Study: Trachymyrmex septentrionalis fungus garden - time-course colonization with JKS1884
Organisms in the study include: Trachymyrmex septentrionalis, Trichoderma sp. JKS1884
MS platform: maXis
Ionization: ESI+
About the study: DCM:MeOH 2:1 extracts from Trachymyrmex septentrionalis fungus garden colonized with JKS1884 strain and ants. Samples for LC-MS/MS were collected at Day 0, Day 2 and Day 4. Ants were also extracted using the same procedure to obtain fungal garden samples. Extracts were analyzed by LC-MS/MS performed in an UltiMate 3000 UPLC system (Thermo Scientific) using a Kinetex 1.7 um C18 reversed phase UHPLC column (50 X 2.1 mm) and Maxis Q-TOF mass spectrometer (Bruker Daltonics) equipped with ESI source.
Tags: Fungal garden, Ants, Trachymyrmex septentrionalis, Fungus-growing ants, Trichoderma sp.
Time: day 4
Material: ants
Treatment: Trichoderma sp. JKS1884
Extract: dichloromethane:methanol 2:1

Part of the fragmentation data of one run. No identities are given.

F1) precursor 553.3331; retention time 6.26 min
101.0744 5
117.0766 4
128.0731 17
133.0668 8
145.0893 5
167.9885 5
214.1611 4
227.0605 5
228.1281 4
240.9958 5
243.1562 6
256.0625 5
256.1306 100
257.1332 18
261.1970 5
335.2237 7
352.1915 9
369.2138 9
370.2153 13
371.2178 4
383.1216 4
387.7746 6
410.2614 5
453.0844 5
550.5833 4

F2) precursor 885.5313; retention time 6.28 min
211.1419 7
214.1558 6
229.1505 6
232.1653 8
282.1382 12
283.0148 11
296.1909 15
300.1545 40
301.1613 6
381.2477 15
413.2387 54
414.2437 17
498.2867 16
499.2919 12
509.3148 6
512.3076 100
513.3033 14
612.4081 13
613.4029 12
625.3484 5
626.3394 5
634.3872 35
635.3984 14
648.4113 12
711.4041 14
719.4313 8
725.4211 32
726.4363 7
758.4367 6
824.4817 17
839.5197 6
861.5149 25
862.5154 22
875.5392 8
876.5388 5
885.5345 7

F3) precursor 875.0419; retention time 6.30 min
184.0717 17
211.1457 15
256.1299 24
256.2989 37
296.1949 46
297.2007 15
300.1569 27
355.1964 35
381.2517 57
382.2477 15
399.2256 25
412.2574 17
413.2397 58
414.2438 25
440.2533 69
441.2529 22
498.2901 82
499.2964 18
509.3057 31
512.3078 100
513.3126 29
523.3273 33
608.3872 27
609.3796 16
612.4084 66
613.4057 24
626.4229 15
634.3870 76
635.3932 33
667.3727 35
668.3768 18
711.4039 20
725.4207 53
823.4721 14
824.4728 18
839.5391 29

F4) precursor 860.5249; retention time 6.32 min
211.1440 5
232.1681 6
256.1283 19
296.1962 22
297.2008 6
313.1889 5
355.1983 54
356.1994 11
357.2141 6
381.2480 38
382.2519 9
440.2510 100
441.2525 31
442.2606 19
443.2634 5
509.3076 20
541.3336 5
568.3099 22
569.3148 8
581.3628 6
594.3983 5
612.4069 91
613.4133 27
614.4155 8
626.4210 7
666.4213 11
667.3793 54
668.3823 23
669.3918 9
737.4732 5
738.4156 14
739.4086 6
822.5118 6
823.4689 21
824.4743 7
825.4778 4

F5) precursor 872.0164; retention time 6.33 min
214.1583 14
256.1277 20
296.2000 35
300.1584 30
327.2085 13
355.1977 76
356.1986 14
381.2438 41
399.2203 27
412.2534 15
413.2384 32
440.2476 100
441.2485 33
498.2859 76
499.2927 18
509.3093 14
512.3140 14
523.3215 14
568.3073 21
569.3033 14
608.3774 27
612.4060 36
613.4118 22
626.4210 23
634.3877 99
635.3906 43
648.4098 54
649.4143 16
667.3790 40
668.3867 23
711.4089 18
725.4183 25
810.4660 18
823.4520 23
824.4637 19
869.5876 46

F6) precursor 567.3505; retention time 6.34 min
101.0743 13
114.0962 10
142.0887 30
213.1610 3
214.1568 9
242.1520 11
270.1449 100
271.1491 15
323.2082 4
341.2218 4
383.2266 13
384.2352 4
482.2949 5

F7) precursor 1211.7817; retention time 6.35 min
184.0694 1
193.1583 1
353.2092 1
354.2248 1
370.1977 2
405.2111 1
455.2474 6
456.2410 1
627.1755 1
807.4686 3
808.4798 1
1211.7823 100

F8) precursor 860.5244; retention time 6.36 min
185.0941 6
211.1442 10
256.1299 29
296.1992 31
299.1711 6
355.1961 67
356.1975 12
357.2101 7
381.2498 48
382.2563 8
440.2497 90
441.2480 20
442.2625 24
454.2673 25
455.2713 9
509.3077 28
510.3093 8
568.3073 14
581.3625 7
612.4053 27
613.4072 12
626.4218 100
627.4276 38
628.4362 6
653.3610 59
654.3649 22
655.3737 14
666.4191 14
667.3898 9
724.3990 26
725.4047 9
738.4064 7
809.4520 27
810.4533 14
822.5020 6
823.4572 7

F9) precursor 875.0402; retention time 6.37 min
184.0729 17
282.1460 8
296.1949 26
300.1580 30
313.1880 8
327.2043 12
355.1972 17
381.2521 21
412.2539 27
413.2402 49
438.2722 8
440.2537 15
454.2551 7
498.2920 100
499.2920 23
509.3009 16
523.3280 14
524.3253 7
608.3757 18
609.3805 12
612.4085 52
613.4097 18
626.3501 13
627.3515 7
634.3868 10
639.3730 7
648.4014 18
649.4150 7
653.3618 8
725.4158 46
726.4203 20
736.4374 10
824.4913 14
825.4888 7
839.5410 26
840.5430 14

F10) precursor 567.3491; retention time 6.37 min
101.0759 26
114.0997 7
124.1232 4
136.0678 4
139.0449 4
142.0912 26
158.9704 4
184.1118 4
193.9360 4
208.1792 4
214.1142 4
214.1586 6
219.1049 5
227.0211 4
228.1346 4
242.1500 21
253.1767 4
254.1198 4
256.1283 13
270.0783 7
270.1444 100
271.1510 17
282.2740 5
337.2292 4
341.2156 12
343.2266 4
355.1367 4
355.2464 8
356.1480 4
367.2090 4
369.2181 5
371.2212 4
383.2246 14
384.2256 9
564.6451 10
565.6430 4

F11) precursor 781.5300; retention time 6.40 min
184.0749 88
185.0761 9
599.4929 4
781.5309 100

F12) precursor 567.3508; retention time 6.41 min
101.0761 13
128.0760 9
140.0742 3
199.1821 3
214.1508 4
228.1371 5
242.1518 4
256.1298 100
257.1320 6
270.1400 5
369.2093 16
370.2139 4
465.2392 4
482.2975 3

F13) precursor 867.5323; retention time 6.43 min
185.0944 5
246.1793 4
256.1289 25
296.1961 22
327.1992 5
355.1955 64
356.1984 12
357.2065 6
381.2475 40
382.2508 9
440.2487 100
441.2499 26
442.2612 25
443.2667 7
454.2625 16
455.2683 5
509.3052 20
510.3123 5
568.3047 17
569.3100 5
581.3618 8
612.4047 15
626.4210 99
627.4243 33
628.4279 8
666.4170 13
667.3755 67
668.3787 24
669.3851 11
681.3894 8
737.4496 9
738.4145 22
739.4172 7
822.5079 7
823.4665 24
824.4665 10

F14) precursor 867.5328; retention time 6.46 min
185.0933 7
256.1288 30
296.1943 27
297.2004 6
313.1812 6
355.1954 72
356.1986 15
357.2104 7
381.2467 42
382.2494 10
440.2508 100
441.2527 25
442.2626 24
443.2658 8
454.2639 37
455.2684 13
509.3065 23
510.3100 9
568.3058 20
569.3137 9
581.3656 10
582.3232 7
612.4107 21
626.4222 90
627.4255 30
628.4312 6
666.4205 11
667.3760 64
668.3776 25
669.3887 13
681.3911 12
737.4593 8
738.4162 21
822.5114 8
823.4713 19
824.4678 8

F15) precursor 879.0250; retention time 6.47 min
256.1292 27
296.1956 58
297.2011 20
300.1557 33
313.1833 23
327.1957 23
355.1977 37
381.2465 32
382.2532 20
399.2138 15
412.2499 34
413.2380 82
438.2664 14
440.2479 63
441.2501 20
454.2620 36
485.2869 15
498.2910 59
499.2917 18
512.3031 100
513.3126 30
568.3041 15
608.3835 19
609.3761 14
612.4052 61
622.3965 16
626.4196 42
634.3822 33
648.4031 90
649.4112 20
667.3742 36
725.4171 34
739.4335 48
823.4518 17
839.5206 23
853.5557 15

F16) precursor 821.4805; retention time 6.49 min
102.0606 4
142.0898 9
169.1003 11
184.0741 5
215.1392 4
243.1348 4
257.1148 3
268.1647 19
271.1282 100
272.1309 11
328.1857 5
353.2190 16
354.2211 3
356.2178 11
370.1982 8
384.2112 72
385.2078 14
455.2711 3
461.2613 7
462.2552 3
469.2666 37
470.2695 16
504.3076 4

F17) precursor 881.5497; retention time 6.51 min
184.0775 17
256.1326 10
282.1512 9
296.1931 27
300.1547 41
327.1985 12
355.2012 14
381.2515 37
382.2466 10
412.2498 16
413.2358 54
414.2384 12
454.2644 27
498.2917 30
499.2897 14
509.3095 16
512.3071 100
513.3109 36
523.3243 14
608.3776 24
612.4050 56
613.4159 15
626.4172 17
639.3765 9
640.3641 9
648.4052 20
649.4060 16
667.3775 12
725.4187 12
726.4221 9
736.4330 12
739.4375 42
740.4344 10
792.4969 8
838.4927 15
839.5324 24

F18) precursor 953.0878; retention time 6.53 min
270.1449 4
282.1780 7
355.1961 14
374.2371 6
395.2645 5
440.2498 30
441.2492 7
523.3226 5
568.3110 4
651.3809 5
653.3586 21
654.3626 9
738.4137 27
739.4174 12
740.4201 3
768.4984 100
769.5020 47
770.5038 12
851.4985 10
852.4996 5
938.5305 4

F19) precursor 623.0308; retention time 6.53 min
211.1449 5
269.9359 4
287.9455 4
289.9395 6
290.9285 4
324.2285 6
329.9546 4
331.9534 13
351.9588 9
353.9537 4
373.9625 4
393.9696 20
395.9633 4
413.9750 12
415.9720 11
455.9843 17
457.9783 6
475.9911 23
477.9883 36
478.9861 5
540.0052 100
541.0045 10
558.0148 29
559.0240 4
623.0307 99

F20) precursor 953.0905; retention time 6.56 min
229.1380 5
246.1780 8
282.1773 14
337.2321 5
339.1895 6
355.1965 32
356.2080 7
374.2351 16
374.2859 5
393.2013 8
395.2330 5
396.2701 5
400.2878 5
440.2518 19
441.2536 20
473.1121 6
523.3345 6
524.3237 9
525.3593 5
546.3537 13
568.2751 5
568.3088 8
597.3942 5
653.3585 33
654.3577 15
738.4213 31
739.4072 22
740.4153 8
766.5030 5
767.4797 6
768.4957 100
769.4985 29
770.5039 17
851.4988 16
852.5076 7
938.5374 15

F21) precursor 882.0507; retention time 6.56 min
184.0747 38
242.1517 16
296.1969 36
300.1558 50
355.1965 30
369.2159 17
381.2443 45
382.2455 17
413.2404 74
414.2475 14
454.2644 55
455.2666 26
498.2872 29
509.3086 18
512.3079 100
513.3089 42
537.3401 22
546.3550 16
612.4042 50
613.4056 13
622.3974 34
626.4287 28
634.3930 25
635.3921 12
639.3885 13
648.4051 58
649.4092 18
667.3792 19
681.3912 21
725.4221 45
726.4263 17
750.4446 18
824.4943 23
825.4941 15
853.5530 33
854.5550 15

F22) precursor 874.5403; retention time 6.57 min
185.0976 6
228.1358 10
229.1596 7
246.1866 7
256.1312 21
257.1374 9
296.1999 30
327.2050 11
355.1999 65
356.2059 19
381.2549 38
382.2471 8
442.2707 17
443.2720 7
454.2755 100
455.2765 28
456.2856 5
509.3098 15
541.3379 6
582.3420 15
626.4110 67
627.4405 23
666.4265 9
667.4008 6
667.4415 6
669.3860 9
681.3990 45
682.4047 20
752.4169 9
752.4552 15
753.4296 6
822.5383 6
823.5323 8
837.4721 11
837.5208 12
838.5092 9

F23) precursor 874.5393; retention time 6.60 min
184.0723 15
211.1501 12
228.1419 12
229.1587 13
246.1825 11
256.1216 10
296.1956 14
327.2076 11
355.1975 55
357.2098 10
369.2091 19
371.2347 11
381.2490 22
405.3559 11
413.2477 16
440.2522 11
442.2683 19
454.2693 100
455.2649 45
468.2702 13
482.2965 10
483.2970 11
498.2910 27
509.3056 14
511.3303 13
582.3121 13
612.3998 9
613.4152 11
626.4197 48
627.4352 34
634.4028 16
648.4061 10
666.4214 13
667.3857 11
681.4013 17
837.4866 12

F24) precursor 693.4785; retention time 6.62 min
143.0141 1
152.0839 1
155.0178 1
157.1081 1
163.1449 1
184.0735 13
195.1024 1
207.9963 1
209.0781 1
245.1612 1
253.9344 1
261.1094 2
285.1631 1
285.2961 1
331.9484 1
381.0559 1
405.3615 1
428.2085 1
468.4592 1
513.3478 1
514.4581 1
519.9923 1
529.3231 1
533.4162 1
636.0168 1
656.0983 1
671.1784 1
693.4739 100

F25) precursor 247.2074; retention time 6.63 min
107.0557 100
108.0557 11
124.0908 28
135.0870 62
136.0943 7
148.0949 14
149.1088 5
161.0579 4
163.0919 6
163.1192 39
164.1246 7
175.1150 5
189.1176 5
204.0798 5
245.0919 4

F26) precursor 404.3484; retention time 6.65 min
117.0733 9
131.0527 23
131.0895 6
136.0625 6
137.0631 16
145.0690 18
146.0813 4
149.0618 100
150.0654 12
151.0786 63
152.0844 4
159.0829 17
163.0771 61
164.0800 3
175.0750 3
177.0925 12
191.1109 4
387.3231 13
388.3237 4
402.3246 5
404.3498 28

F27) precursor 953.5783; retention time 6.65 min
270.1479 4
282.1805 9
355.1976 29
356.1996 5
375.2233 4
395.2654 10
399.2596 5
440.2505 46
441.2508 11
484.3148 4
490.3286 13
524.3089 10
568.3094 6
652.3634 8
653.3613 29
654.3687 10
738.4155 40
739.4173 19
740.4265 4
769.4829 100
770.4878 45
771.4919 14
851.4970 11
852.5035 4
938.5519 5

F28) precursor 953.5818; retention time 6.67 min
229.1625 4
282.1820 22
355.1935 28
356.1913 3
375.2135 4
395.2618 15
396.2085 3
400.2709 3
440.2479 62
441.2496 8
484.3006 4
488.3072 4
490.3243 20
491.3352 6
512.3403 3
523.3206 5
524.2674 3
524.3093 8
652.3569 7
653.3580 39
654.3590 13
655.3476 5
680.4372 4
694.6382 3
697.4267 6
738.4064 31
739.4201 23
740.4168 5
751.4412 3
769.4792 100
770.4753 42
771.4888 12
851.4931 16
852.5128 3
853.5124 3
938.5341 4

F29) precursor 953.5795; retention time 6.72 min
118.1257 5
197.1331 8
270.1416 12
282.1813 21
355.1947 48
356.1990 8
371.1989 6
375.2247 5
376.2207 5
395.2729 9
440.2504 69
441.2520 10
454.2668 9
484.2995 7
523.3187 14
568.3065 10
652.3817 12
653.3613 31
654.3624 13
667.3846 10
738.4174 38
739.4261 23
740.4285 6
752.4387 17
769.3823 5
769.4824 100
770.4078 6
770.4842 50
771.4868 14
791.4595 16
792.5030 6
837.4891 9
851.4919 11
852.5074 10
853.5321 5
938.5409 10

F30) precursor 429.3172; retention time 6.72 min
103.0660 3
107.0906 4
136.0624 5
138.0619 3
139.0735 3
144.1060 3
145.0548 3
147.0857 3
202.1038 5
209.0988 3
215.2097 3
216.1227 3
233.0119 3
261.1280 10
269.1927 3
281.1254 3
311.2968 4
343.1089 3
366.3293 3
367.1445 3
367.3386 3
369.2979 3
425.2658 3
427.1774 4
429.3180 100

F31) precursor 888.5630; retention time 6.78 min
282.1469 7
283.0184 5
296.1938 15
300.1571 28
301.1543 6
327.1999 9
381.2496 23
397.2410 6
412.2515 7
413.2400 42
414.2380 8
426.2672 11
427.2759 5
498.2902 10
509.3097 9
510.3060 7
512.3056 100
513.3074 20
537.3358 14
612.4116 46
613.4137 12
622.3914 21
623.3936 9
626.4208 7
640.3750 5
653.3976 7
697.4578 5
725.4066 5
739.4359 28
740.4498 7
750.4518 6
751.4394 5
838.4990 8
839.5232 5
853.5472 22
854.5590 8

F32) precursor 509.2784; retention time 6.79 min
104.1141 2
135.1172 2
181.0290 2
184.0731 4
201.1196 2
247.0866 2
256.3062 4
259.0602 3
281.8059 2
283.2448 3
306.9894 2
321.0611 2
341.2096 2
367.3299 2
368.3425 2
390.9351 2
397.1400 2
453.1529 2
453.2108 19
454.2262 3
468.3167 3
509.2752 100

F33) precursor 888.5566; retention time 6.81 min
229.1535 8
232.1677 8
270.3156 29
282.1449 9
283.0176 23
296.2022 17
300.1567 42
327.2008 14
381.2231 8
381.2535 22
382.2527 13
399.2198 9
413.2403 55
414.2410 21
426.2755 9
498.2973 14
509.3063 19
512.3097 100
513.3066 28
537.3349 9
538.3399 15
594.3798 15
612.4090 50
613.4111 13
622.0255 22
622.3877 18
623.3940 12
653.3945 12
654.3754 8
739.4348 40
740.4243 12
750.4418 9
807.5677 8
853.5538 26
854.5614 16
886.5457 9

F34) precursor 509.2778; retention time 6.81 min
110.0779 4
135.1196 3
139.1542 3
173.0636 3
184.0728 3
195.1350 3
251.1501 3
257.2661 3
269.9240 3
271.3140 3
277.1704 3
283.2081 3
340.3391 3
366.3312 4
377.2409 3
377.2861 3
393.0878 3
441.3108 3
447.3676 3
453.2127 16
454.2224 5
478.5082 4
507.4110 3
509.2740 100

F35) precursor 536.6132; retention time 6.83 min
102.0962 9
123.1160 8
168.1458 3
283.2643 41
284.3411 5
340.3202 100
366.3343 6
536.6099 92

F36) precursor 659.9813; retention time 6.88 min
97.1086 7
109.1013 10
135.1210 7
136.0631 6
163.1186 7
180.1723 8
184.0789 11
186.0720 8
203.0642 7
204.1737 7
206.1951 12
207.0699 5
207.1913 11
208.2099 100
209.2109 22
227.2198 5
232.9368 6
236.2459 6
247.1696 6
284.3253 7
287.1895 6
312.3018 9
325.1630 7
336.3273 18
338.0992 6
418.3713 6
447.2627 7
495.2603 6
500.4692 7
502.4942 64
503.5026 20
520.5096 32
521.5077 11
521.5458 6
522.5137 12
531.2462 7

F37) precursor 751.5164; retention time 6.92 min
133.0861 2
178.1132 1
182.0231 1
184.0727 5
185.0779 2
186.0797 1
207.0956 1
222.1388 1
226.2158 1
262.0343 1
268.2089 1
307.1218 1
341.1999 1
369.0374 1
405.3440 1
438.2175 1
449.2045 1
483.3113 1
570.5212 3
571.5254 1
609.4737 1
609.5167 1
694.5179 1
751.5145 100

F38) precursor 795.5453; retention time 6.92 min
127.1190 5
138.0608 4
144.0578 5
146.9827 4
147.1173 4
168.0659 7
177.1294 4
177.1658 4
184.0750 31
204.0952 5
208.2082 7
209.2040 4
249.2667 4
262.0592 6
331.9614 4
337.1699 5
337.2052 4
344.1653 4
347.0896 4
354.3322 4
363.1596 4
365.2632 4
421.3186 5
437.1869 9
438.1936 5
441.2905 7
449.2122 4
459.2655 4
505.3452 4
509.2700 4
510.2815 7
535.4447 5
581.2405 5
601.9725 4
604.5253 4
795.5462 100

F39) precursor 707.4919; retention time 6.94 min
133.0872 1
135.0844 1
152.0253 1
163.1538 1
175.0122 1
175.0979 1
184.0742 8
185.0784 1
204.0857 1
231.1369 1
257.0271 1
284.3359 1
306.1707 1
351.3085 1
356.1848 1
357.2331 1
359.2158 1
363.2840 1
374.0186 1
406.2109 1
409.2263 1
479.3252 1
482.3152 1
519.3940 1
555.3418 1
705.4529 1
707.4940 100

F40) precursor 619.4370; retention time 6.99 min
204.9756 3
269.9351 4
274.9327 4
287.9465 5
289.9436 7
291.9338 4
331.9519 11
351.9591 7
353.9521 4
371.9659 3
373.9662 3
393.9679 24
413.9785 10
415.9701 13
455.9864 18
457.9811 6
475.9909 21
477.9879 36
540.0034 100
541.0031 9
558.0124 28
619.4368 89
